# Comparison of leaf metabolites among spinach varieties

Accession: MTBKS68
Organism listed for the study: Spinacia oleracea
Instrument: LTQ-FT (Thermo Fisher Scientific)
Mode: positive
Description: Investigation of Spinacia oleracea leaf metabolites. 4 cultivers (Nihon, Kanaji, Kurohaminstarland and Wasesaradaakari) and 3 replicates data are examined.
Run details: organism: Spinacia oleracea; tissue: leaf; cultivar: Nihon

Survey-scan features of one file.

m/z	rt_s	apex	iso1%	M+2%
1140.648	2207	9.5e3	-	-
249.206	2209	1.6e4	-	-
236.184	2211	3.8e4	-	-
541.280	2211	2.3e4	-	-
810.934	2211	9.0e3	-	-
609.263	2214	1.6e4	-	-
347.076	2214	7.2e3	-	-
835.493	2214	6.7e3	-	-
142.097	2216	2.6e4	-	-
810.898	2216	1.6e4	72	-
143.118	2217	9.6e3	-	-
254.089	2219	2.2e4	-	-
249.206	2219	1.6e4	-	-
469.341	2219	6.8e3	-	-
551.350	2221	7.7e3	-	-
714.550	2223	8.4e3	-	-
188.019	2225	9.2e3	-	-
391.284	2227	9.5e3	-	-
862.553	2227	8.6e3	-	-
754.537	2228	1.1e4	-	-
235.177	2230	2.1e4	-	-
469.353	2232	4.9e4	-	-
236.184	2232	4.2e4	-	-
609.263	2232	1.6e4	-	-
615.404	2234	4.9e4	59	-
379.038	2234	3.1e4	-	-
142.097	2234	2.4e4	-	-
553.595	2234	1.0e4	-	-
609.299	2234	9.4e3	-	-
378.042	2234	9.0e3	-	-
570.324	2234	7.4e3	-	-
540.620	2234	6.4e3	-	-
810.879	2236	1.5e4	-	-
810.433	2236	1.0e4	-	-
818.413	2238	7.3e3	-	-
754.554	2240	7.6e3	-	-
249.206	2242	1.9e4	-	-
280.248	2242	1.1e4	-	-
812.418	2242	1.0e4	-	-
824.407	2242	9.9e3	-	-
932.582	2242	6.8e3	-	-
476.277	2245	5.2e4	38	-
347.076	2247	8.5e3	-	-
266.232	2249	4.7e4	-	-
609.263	2249	1.6e4	-	-
381.035	2249	1.4e4	-	-
142.097	2251	2.6e4	-	-
553.260	2251	1.4e4	-	-
382.029	2253	1.0e4	-	-
188.019	2253	7.4e3	-	-
810.933	2257	9.4e3	-	-
810.446	2257	6.5e3	-	-
379.038	2261	2.6e4	-	-
609.263	2261	1.8e4	-	-
518.315	2261	1.5e4	-	-
518.332	2261	1.4e4	-	-
518.309	2261	1.2e4	-	-
266.232	2263	4.7e4	-	-
1133.741	2263	1.2e4	-	-
469.353	2265	4.6e4	-	-
726.359	2265	1.0e4	-	-
377.035	2265	5.4e3	-	-
379.038	2267	3.3e4	-	-
376.042	2267	1.8e4	-	-
818.410	2267	1.0e4	-	-
236.184	2269	3.4e4	-	-
811.436	2269	5.2e3	-	-
143.118	2272	1.0e4	-	-
280.248	2274	1.3e4	-	-
267.236	2274	6.5e3	-	-
609.263	2276	1.7e4	-	-
610.210	2278	1.1e4	-	-
599.409	2280	4.1e4	55	-
377.041	2280	4.0e4	-	-
810.433	2280	1.1e4	-	-
188.019	2284	1.0e4	-	-
249.206	2286	1.6e4	-	-
540.933	2289	8.3e3	-	-
915.559	2289	6.8e3	-	-
224.185	2293	1.1e4	-	-
518.309	2297	1.1e4	-	-
837.539	2297	1.0e4	-	-
518.315	2297	8.3e3	-	-
236.184	2299	3.6e4	-	-
540.620	2299	7.1e3	-	-
253.086	2301	3.3e4	-	-
142.097	2301	2.9e4	-	-
615.404	2301	1.5e4	-	-
610.263	2301	7.2e3	-	-
541.612	2301	7.0e3	-	-
570.324	2303	8.9e3	-	-
188.019	2303	8.1e3	-	-
541.281	2305	3.2e4	-	-
249.206	2305	1.7e4	-	-
470.357	2307	3.1e4	-	-
142.097	2307	2.4e4	-	-
810.448	2307	5.8e3	85	-
469.353	2309	5.2e4	-	-
609.264	2309	1.8e4	-	-
621.270	2314	1.6e4	-	-
394.329	2314	1.1e4	-	-
143.118	2314	8.3e3	-	-
405.208	2314	6.0e3	-	-
852.517	2314	4.6e3	-	-
266.232	2316	4.4e4	-	-
377.041	2316	4.3e4	18	-
934.636	2316	1.4e4	-	-
810.933	2316	9.0e3	-	-
643.586	2316	6.2e3	-	-
378.030	2322	2.1e4	-	-
758.558	2322	7.9e3	-	-
810.399	2325	2.1e4	-	-
253.086	2325	2.1e4	-	-
188.019	2325	1.0e4	-	-
415.448	2325	9.1e3	-	-
726.359	2327	1.4e4	-	-
575.503	2327	7.3e3	-	-
787.621	2327	5.5e3	-	-
377.041	2329	4.5e4	-	-
609.263	2331	1.8e4	-	-
810.432	2331	1.2e4	-	-
540.600	2331	7.5e3	-	-
142.097	2333	2.2e4	-	-
1120.727	2333	1.3e4	-	-
609.264	2335	1.5e4	-	-
812.418	2335	7.4e3	-	-
249.206	2338	1.8e4	-	-
394.319	2338	1.1e4	-	-
143.118	2338	1.1e4	-	-
810.447	2338	6.9e3	-	-
540.932	2338	6.3e3	-	-
933.585	2338	5.3e3	-	-
253.086	2340	1.9e4	-	-
612.207	2340	1.7e4	-	-
381.035	2342	1.6e4	-	-
878.574	2342	1.5e4	-	-
1103.701	2342	1.0e4	-	-
188.019	2342	9.5e3	-	-
347.076	2342	7.5e3	-	-
786.633	2342	5.4e3	-	-
405.209	2342	5.3e3	-	-
266.232	2344	3.8e4	-	-
786.617	2344	1.1e4	-	-
852.559	2346	3.8e4	-	-
754.537	2348	1.2e4	-	-
189.018	2348	9.2e3	-	-
394.332	2350	1.0e4	-	-
304.641	2350	9.9e3	-	-
810.933	2352	1.1e4	-	-
835.494	2352	8.7e3	-	-
610.262	2352	7.3e3	-	-
478.278	2352	6.0e3	-	-
810.462	2352	5.9e3	-	-
236.184	2354	4.1e4	-	-
879.577	2354	8.8e3	-	-
1103.319	2357	3.7e4	-	-
1470.420	2357	2.7e4	-	-
1102.317	2357	2.1e4	-	-
853.563	2357	1.6e4	-	-
843.454	2357	1.1e4	-	-
188.018	2357	7.6e3	-	-
393.302	2357	6.4e3	-	-
379.038	2359	3.3e4	-	-
198.185	2359	7.0e3	-	-
142.097	2361	2.4e4	-	-
378.030	2368	1.6e4	-	-
786.616	2368	1.5e4	39	-
143.118	2368	8.2e3	-	-
379.038	2370	2.6e4	-	-
236.184	2371	3.3e4	-	-
551.351	2371	9.3e3	-	-
610.262	2371	8.2e3	-	-
861.508	2371	6.6e3	-	-
541.280	2373	2.3e4	-	-
391.284	2373	8.2e3	-	-
143.118	2375	7.2e3	-	-
540.955	2375	6.4e3	-	-
304.636	2375	5.2e3	-	-
304.645	2375	3.8e3	-	-
609.263	2377	2.0e4	-	-
280.248	2377	1.0e4	-	-
789.609	2377	7.9e3	-	-
553.595	2377	6.7e3	-	-
188.019	2379	8.8e3	-	-
933.583	2379	6.0e3	-	-
188.020	2379	5.5e3	-	-
380.037	2379	5.3e3	-	-
655.389	2381	3.2e4	-	-
672.416	2383	3.1e4	-	-
142.097	2383	2.5e4	-	-
304.641	2383	7.6e3	-	-
643.587	2383	5.6e3	-	-
377.041	2385	4.3e4	-	-
266.232	2387	3.3e4	-	-
609.262	2387	1.7e4	-	-
638.438	2387	1.6e4	-	-
541.281	2389	2.6e4	-	-
541.616	2389	1.2e4	-	-
754.537	2389	7.2e3	-	-
786.633	2391	4.3e3	-	-
378.031	2396	1.9e4	-	-
553.261	2396	8.1e3	-	-
198.185	2396	6.2e3	-	-
142.097	2398	2.4e4	-	-
235.182	2398	2.1e4	-	-
612.208	2398	1.3e4	-	-
843.454	2398	7.6e3	-	-
338.341	2400	1.4e4	-	-
570.324	2400	6.2e3	-	-
477.279	2402	1.3e4	-	-
933.585	2404	5.3e3	-	-
810.933	2406	9.4e3	-	-
143.118	2406	8.7e3	-	-
188.019	2406	8.7e3	-	-
754.537	2410	9.8e3	-	-
1495.745	2412	1.7e4	-	-
787.622	2412	6.7e3	-	-
1124.680	2414	3.4e4	-	-
516.295	2414	2.0e4	-	-
415.216	2414	1.3e4	-	-
932.582	2414	8.9e3	-	-
376.045	2414	6.0e3	-	-
649.384	2416	4.4e4	42	-
1200.804	2416	2.3e4	63	-
810.399	2416	2.1e4	-	-
502.280	2416	1.9e4	-	-
235.183	2416	1.7e4	-	-
520.330	2416	1.5e4	-	-
142.098	2419	1.3e4	-	-
347.076	2423	6.3e3	-	-
541.281	2425	2.3e4	-	-
377.041	2427	4.4e4	-	-
515.321	2429	5.0e4	-	-
497.311	2429	2.1e4	-	-
280.248	2429	1.1e4	-	-
380.036	2429	6.8e3	-	-
810.949	2431	4.9e3	-	-
753.550	2433	3.3e4	-	-
784.475	2433	1.5e4	-	-
266.232	2436	3.5e4	-	-
540.600	2436	7.9e3	-	-
878.575	2438	1.7e4	-	-
837.539	2438	1.0e4	-	-
379.042	2438	5.1e3	-	-
915.603	2440	3.7e4	-	-
609.264	2440	1.7e4	-	-
266.232	2442	3.2e4	-	-
338.341	2442	3.0e4	-	-
835.494	2442	6.6e3	-	-
143.118	2444	1.1e4	-	-
553.261	2444	9.4e3	-	-
843.453	2444	9.1e3	-	-
224.186	2444	8.9e3	-	-
378.042	2444	8.8e3	-	-
188.019	2444	8.6e3	-	-
483.271	2446	2.2e4	-	-
540.620	2446	6.1e3	-	-
377.041	2450	4.5e4	-	-
754.554	2450	1.6e4	-	-
932.609	2450	9.8e3	79	-
469.353	2452	4.5e4	-	-
338.341	2452	3.5e4	-	-
836.536	2452	3.3e4	-	-
609.262	2452	1.7e4	-	-
347.076	2452	7.2e3	-	-
786.616	2454	1.6e4	-	-
143.118	2454	9.9e3	-	-
789.610	2454	9.1e3	-	-
188.018	2456	6.3e3	-	-
608.267	2458	1.0e4	-	-
376.029	2460	2.0e4	-	-
1140.653	2460	1.4e4	-	-
835.494	2460	7.6e3	-	-
1132.736	2462	1.8e4	-	-
1160.663	2462	1.5e4	-	-
1125.682	2462	1.2e4	-	-
532.334	2462	8.1e3	-	-
575.503	2462	8.1e3	-	-
142.097	2464	2.7e4	-	-
621.270	2464	8.6e3	-	-
143.118	2464	8.0e3	-	-
249.206	2466	1.5e4	-	-
768.553	2466	9.1e3	-	-
1123.589	2466	7.1e3	-	-
338.341	2468	3.7e4	-	-
837.540	2468	1.2e4	-	-
304.641	2468	9.5e3	-	-
515.308	2468	6.7e3	-	-
236.184	2470	3.1e4	-	-
862.552	2470	1.4e4	-	-
811.381	2470	9.1e3	-	-
610.267	2470	6.6e3	-	-
757.527	2470	5.8e3	-	-
1159.991	2471	2.8e4	-	-
1495.743	2471	1.5e4	-	-
811.404	2471	1.1e4	-	-
599.409	2473	3.9e4	45	-
583.377	2473	1.1e4	-	-
143.118	2473	8.6e3	-	-
835.516	2473	8.4e3	-	-
291.702	2474	2.2e4	46	-
291.712	2474	2.2e4	42	-
916.607	2474	2.1e4	-	-
291.710	2474	1.7e4	52	-
447.250	2474	1.4e4	-	-
540.934	2474	1.0e4	-	-
292.212	2474	9.3e3	-	-
292.204	2474	8.7e3	-	-
885.552	2474	8.1e3	-	-
236.184	2476	2.8e4	-	-
394.320	2476	1.3e4	-	-
583.442	2476	1.1e4	-	-
291.704	2478	1.8e4	54	-
249.206	2478	1.4e4	-	-
768.553	2478	9.7e3	-	-
1160.327	2479	2.0e4	-	-
280.248	2479	8.6e3	-	-
591.498	2481	3.0e4	51	-
266.233	2481	2.4e4	-	-
609.264	2481	2.2e4	-	-
551.351	2481	1.1e4	-	-
142.097	2485	2.1e4	-	-
378.031	2485	1.8e4	-	-
643.587	2486	1.1e4	-	-
541.281	2488	2.8e4	-	-
338.341	2490	4.0e4	29	-
811.402	2490	1.0e4	-	-
379.038	2492	3.5e4	-	-
266.232	2492	3.2e4	-	-
376.042	2492	1.9e4	-	-
609.264	2492	1.7e4	-	-
249.206	2492	1.5e4	-	-
584.401	2492	6.3e3	-	-
143.118	2494	1.0e4	-	-
540.957	2494	6.2e3	-	-
266.230	2496	5.1e3	-	-
377.041	2498	3.9e4	-	-
188.017	2501	4.9e3	-	-
1125.683	2503	1.1e4	-	-
540.599	2503	7.3e3	-	-
599.409	2503	5.3e3	-	-
142.097	2505	2.4e4	-	-
861.548	2505	2.2e4	-	-
932.608	2505	9.0e3	-	-
224.185	2505	8.6e3	-	-
188.019	2505	8.6e3	-	-
610.301	2505	6.3e3	-	-
236.184	2507	4.2e4	-	-
338.341	2507	3.7e4	-	-
266.232	2507	3.3e4	-	-
609.263	2507	2.1e4	-	-
249.206	2507	1.3e4	-	-
391.284	2507	9.2e3	-	-
818.412	2509	7.7e3	-	-
236.179	2509	6.0e3	-	-
540.931	2511	6.1e3	-	-
1123.610	2511	5.5e3	-	-
837.539	2513	8.4e3	-	-
189.018	2513	4.9e3	-	-
1495.758	2515	1.5e4	-	-
731.541	2515	8.3e3	-	-
937.566	2515	7.1e3	-	-
541.281	2517	2.1e4	-	-
488.270	2517	8.4e3	-	-
379.038	2519	2.7e4	-	-
376.042	2519	1.9e4	-	-
477.279	2519	8.9e3	-	-
1141.658	2519	5.9e3	-	-
915.555	2521	5.9e3	-	-
810.433	2523	1.2e4	-	-
610.268	2527	5.3e3	-	-
1140.654	2531	1.5e4	-	-
338.342	2533	3.4e4	29	-
480.308	2533	1.3e4	-	-
811.435	2533	6.4e3	-	-
377.041	2535	4.2e4	-	-
236.184	2535	3.7e4	-	-
937.614	2537	6.9e3	-	-
266.232	2539	2.5e4	-	-
955.594	2539	1.0e4	-	-
379.038	2541	3.1e4	-	-
188.019	2541	7.9e3	-	-
955.645	2544	1.3e4	-	-
787.635	2544	6.1e3	-	-
469.353	2546	3.4e4	-	-
1134.743	2546	8.8e3	-	-
610.211	2546	7.1e3	-	-
380.037	2546	5.9e3	-	-
266.232	2548	3.1e4	-	-
541.281	2548	2.6e4	-	-
958.647	2548	1.1e4	-	-
1021.540	2548	1.1e4	-	-
394.304	2548	1.0e4	-	-
142.097	2550	2.1e4	-	-
779.566	2550	9.2e3	-	-
614.467	2550	6.4e3	-	-
617.513	2552	1.5e4	-	-
394.313	2554	1.1e4	-	-
540.599	2554	6.2e3	-	-
540.620	2558	8.4e3	-	-
